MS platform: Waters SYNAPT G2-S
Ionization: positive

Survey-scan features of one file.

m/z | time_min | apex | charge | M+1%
331.144 | 0.38 | 3.3e3 | 1 | 31
429.144 | 0.38 | 3.1e3 | 1 | 29
299.102 | 0.38 | 3.0e3 | - | -
283.696 | 0.38 | 2.9e3 | - | -
246.862 | 0.38 | 2.7e3 | - | -
141.959 | 0.38 | 2.6e3 | - | -
139.988 | 0.38 | 2.6e3 | - | -
283.638 | 0.38 | 2.5e3 | - | -
305.648 | 0.38 | 2.5e3 | - | -
116.972 | 0.38 | 2.3e3 | - | -
411.110 | 0.38 | 2.2e3 | - | -
435.058 | 0.38 | 2.1e3 | - | -
669.130 | 0.38 | 2.0e3 | - | -
177.089 | 0.38 | 2.0e3 | - | -
271.071 | 0.38 | 1.9e3 | - | -
283.711 | 0.38 | 1.8e3 | - | -
393.220 | 0.38 | 1.8e3 | - | -
154.990 | 0.38 | 1.8e3 | - | -
305.626 | 0.38 | 1.7e3 | - | -
353.193 | 0.38 | 1.6e3 | - | -
90.903 | 0.38 | 1.5e3 | - | -
193.930 | 0.38 | 1.5e3 | - | -
213.102 | 0.38 | 1.5e3 | - | -
221.117 | 0.38 | 1.5e3 | - | -
236.834 | 0.38 | 1.4e3 | - | -
305.736 | 0.38 | 1.4e3 | - | -
97.969 | 0.38 | 1.3e3 | - | -
155.974 | 0.38 | 1.3e3 | - | -
166.082 | 0.38 | 1.3e3 | - | -
451.054 | 0.38 | 1.3e3 | - | -
191.143 | 0.38 | 1.2e3 | - | -
137.964 | 0.38 | 1.2e3 | - | -
311.067 | 0.38 | 1.1e3 | - | -
159.969 | 0.38 | 1.1e3 | - | -
172.956 | 0.38 | 1.1e3 | - | -
353.111 | 0.38 | 1.1e3 | - | -
118.967 | 0.38 | 1.0e3 | - | -
191.941 | 0.38 | 9.8e2 | - | -
241.505 | 0.38 | 9.7e2 | - | -
233.073 | 0.38 | 9.7e2 | - | -
305.552 | 0.38 | 9.5e2 | - | -
130.958 | 0.38 | 9.4e2 | - | -
122.964 | 0.38 | 8.9e2 | - | -
305.744 | 0.38 | 8.2e2 | - | -
319.070 | 0.38 | 8.1e2 | - | -
639.407 | 0.38 | 7.6e2 | - | -
237.110 | 0.38 | 7.1e2 | - | -
283.108 | 0.40 | 3.4e6 | 1 | 16
305.090 | 0.40 | 2.2e6 | 1 | 16
241.097 | 0.40 | 1.2e6 | 1 | 13
315.193 | 0.40 | 1.1e5 | 1 | 19
491.008 | 0.40 | 7.0e4 | 1 | 19
469.025 | 0.40 | 4.0e4 | 1 | 19
373.155 | 0.40 | 2.9e4 | 1 | 26
479.106 | 0.40 | 2.8e4 | 1 | 24
455.158 | 0.40 | 2.4e4 | 1 | 29
297.087 | 0.40 | 1.9e4 | 1 | 19
162.055 | 0.40 | 1.8e4 | 1 | 9
395.137 | 0.40 | 1.8e4 | 1 | 23
495.080 | 0.40 | 1.6e4 | 1 | 24
355.092 | 0.40 | 1.3e4 | 1 | 20
255.113 | 0.40 | 1.3e4 | 1 | 20
433.176 | 0.40 | 1.3e4 | 1 | 28
316.120 | 0.40 | 1.2e4 | 1 | 25
223.087 | 0.40 | 1.2e4 | 1 | 22
419.085 | 0.40 | 1.2e4 | 1 | 23
583.034 | 0.40 | 1.1e4 | 1 | 26
341.113 | 0.40 | 1.1e4 | 1 | 19
134.060 | 0.40 | 9.3e3 | - | -
421.100 | 0.40 | 9.2e3 | 1 | 21
506.982 | 0.40 | 8.8e3 | 1 | 23
197.107 | 0.40 | 8.5e3 | 1 | 17
277.180 | 0.40 | 8.4e3 | 1 | 19
239.118 | 0.40 | 8.4e3 | 1 | 18
393.136 | 0.40 | 8.3e3 | 1 | 26
299.294 | 0.40 | 8.1e3 | 1 | 24
383.033 | 0.40 | 7.9e3 | 1 | 21
361.079 | 0.40 | 7.7e3 | 1 | 23
389.149 | 0.40 | 7.4e3 | 1 | 35
363.095 | 0.40 | 7.2e3 | 1 | 19
281.093 | 0.40 | 7.1e3 | 1 | 32
239.081 | 0.40 | 6.9e3 | - | -
255.076 | 0.40 | 6.6e3 | 1 | 17
124.039 | 0.40 | 6.6e3 | - | -
427.015 | 0.40 | 6.5e3 | 1 | 21
561.052 | 0.40 | 6.4e3 | 1 | 26
313.082 | 0.40 | 6.2e3 | 1 | 18
295.071 | 0.40 | 6.0e3 | 1 | 24
655.105 | 0.40 | 6.0e3 | 1 | 46
411.131 | 0.40 | 5.5e3 | 1 | 30
380.224 | 0.40 | 5.3e3 | 1 | 29
347.183 | 0.40 | 5.2e3 | 1 | 28
219.175 | 0.40 | 5.1e3 | 1 | 21
525.202 | 0.40 | 5.0e3 | 1 | 41
353.077 | 0.40 | 4.4e3 | - | -
106.029 | 0.40 | 4.3e3 | - | -
210.091 | 0.40 | 4.1e3 | 1 | 24
107.049 | 0.40 | 4.1e3 | - | -
303.074 | 0.40 | 3.9e3 | 1 | 23
383.107 | 0.40 | 3.9e3 | - | -
373.046 | 0.40 | 3.9e3 | - | -
331.188 | 0.40 | 3.7e3 | - | -
313.027 | 0.40 | 3.6e3 | - | -
352.193 | 0.40 | 3.4e3 | - | -
205.122 | 0.40 | 3.3e3 | - | -
319.105 | 0.40 | 3.3e3 | - | -
471.132 | 0.40 | 3.2e3 | 1 | 41
662.099 | 0.40 | 3.2e3 | 1 | 48
96.044 | 0.40 | 3.1e3 | - | -
203.107 | 0.40 | 3.1e3 | - | -
415.211 | 0.40 | 3.1e3 | 1 | 37
435.080 | 0.40 | 2.9e3 | 1 | 27
283.623 | 0.40 | 2.9e3 | - | -
240.087 | 0.40 | 2.9e3 | - | -
511.147 | 0.40 | 2.8e3 | 1 | 33
345.030 | 0.40 | 2.7e3 | - | -
292.202 | 0.40 | 2.7e3 | - | -
443.025 | 0.40 | 2.7e3 | - | -
393.197 | 0.40 | 2.5e3 | 1 | 39
283.547 | 0.40 | 2.5e3 | - | -
367.060 | 0.40 | 2.3e3 | - | -
451.123 | 0.40 | 2.3e3 | - | -
485.036 | 0.40 | 2.3e3 | - | -
387.134 | 0.40 | 2.2e3 | - | -
377.163 | 0.40 | 2.2e3 | - | -
277.095 | 0.40 | 2.1e3 | - | -
339.198 | 0.40 | 2.0e3 | - | -
599.008 | 0.40 | 1.9e3 | - | -
151.938 | 0.40 | 1.9e3 | - | -
377.074 | 0.40 | 1.9e3 | - | -
283.670 | 0.40 | 1.8e3 | - | -
257.092 | 0.40 | 1.8e3 | - | -
253.061 | 0.40 | 1.8e3 | - | -
337.027 | 0.40 | 1.7e3 | - | -
546.998 | 0.40 | 1.7e3 | - | -
283.482 | 0.40 | 1.7e3 | - | -
244.264 | 0.40 | 1.6e3 | - | -
311.166 | 0.40 | 1.6e3 | - | -
119.061 | 0.40 | 1.6e3 | - | -
323.225 | 0.40 | 1.5e3 | - | -
385.105 | 0.40 | 1.5e3 | - | -
571.259 | 0.40 | 1.5e3 | - | -
98.961 | 0.40 | 1.5e3 | - | -
375.001 | 0.40 | 1.4e3 | - | -
379.069 | 0.40 | 1.4e3 | - | -
230.890 | 0.40 | 1.3e3 | - | -
163.112 | 0.40 | 1.3e3 | - | -
249.184 | 0.40 | 1.3e3 | - | -
283.745 | 0.40 | 1.3e3 | - | -
147.080 | 0.40 | 1.2e3 | - | -
235.169 | 0.40 | 1.2e3 | - | -
111.968 | 0.40 | 1.2e3 | - | -
295.193 | 0.40 | 1.2e3 | - | -
209.117 | 0.40 | 1.2e3 | - | -
527.122 | 0.40 | 1.1e3 | - | -
313.119 | 0.40 | 1.1e3 | - | -
117.057 | 0.40 | 1.1e3 | - | -
345.204 | 0.40 | 1.1e3 | - | -
141.983 | 0.40 | 1.1e3 | - | -
463.171 | 0.40 | 1.1e3 | - | -
413.212 | 0.40 | 1.0e3 | - | -
283.735 | 0.40 | 1.0e3 | - | -
413.108 | 0.40 | 1.0e3 | - | -
503.193 | 0.40 | 9.9e2 | - | -
279.045 | 0.40 | 9.8e2 | - | -
388.137 | 0.40 | 9.8e2 | - | -
90.948 | 0.40 | 9.7e2 | - | -
409.175 | 0.40 | 9.6e2 | - | -
203.143 | 0.40 | 9.6e2 | - | -
146.961 | 0.40 | 9.4e2 | - | -
195.092 | 0.40 | 8.7e2 | - | -
501.179 | 0.40 | 8.7e2 | - | -
227.083 | 0.40 | 8.5e2 | - | -
427.105 | 0.40 | 8.3e2 | - | -
422.984 | 0.40 | 8.2e2 | - | -
329.175 | 0.40 | 8.1e2 | - | -
237.066 | 0.40 | 7.6e2 | - | -
437.193 | 0.41 | 1.6e4 | 1 | 29
615.337 | 0.41 | 7.2e3 | 1 | 43
271.263 | 0.41 | 5.5e3 | - | -
547.184 | 0.41 | 5.3e3 | 1 | 39
465.003 | 0.41 | 4.4e3 | - | -
289.116 | 0.41 | 3.3e3 | - | -
338.342 | 0.41 | 3.1e3 | - | -
149.060 | 0.41 | 3.0e3 | - | -
391.164 | 0.41 | 2.7e3 | - | -
305.672 | 0.41 | 2.3e3 | - | -
399.118 | 0.41 | 2.3e3 | - | -
283.454 | 0.41 | 2.3e3 | - | -
135.066 | 0.41 | 2.2e3 | - | -
501.031 | 0.41 | 2.1e3 | - | -
283.581 | 0.41 | 2.1e3 | - | -
305.308 | 0.41 | 1.9e3 | - | -
421.251 | 0.41 | 1.9e3 | - | -
587.190 | 0.41 | 1.8e3 | - | -
118.065 | 0.41 | 1.7e3 | - | -
593.241 | 0.41 | 1.5e3 | - | -
347.028 | 0.41 | 1.5e3 | - | -
305.380 | 0.41 | 1.4e3 | 3 | 85
283.569 | 0.41 | 1.4e3 | - | -
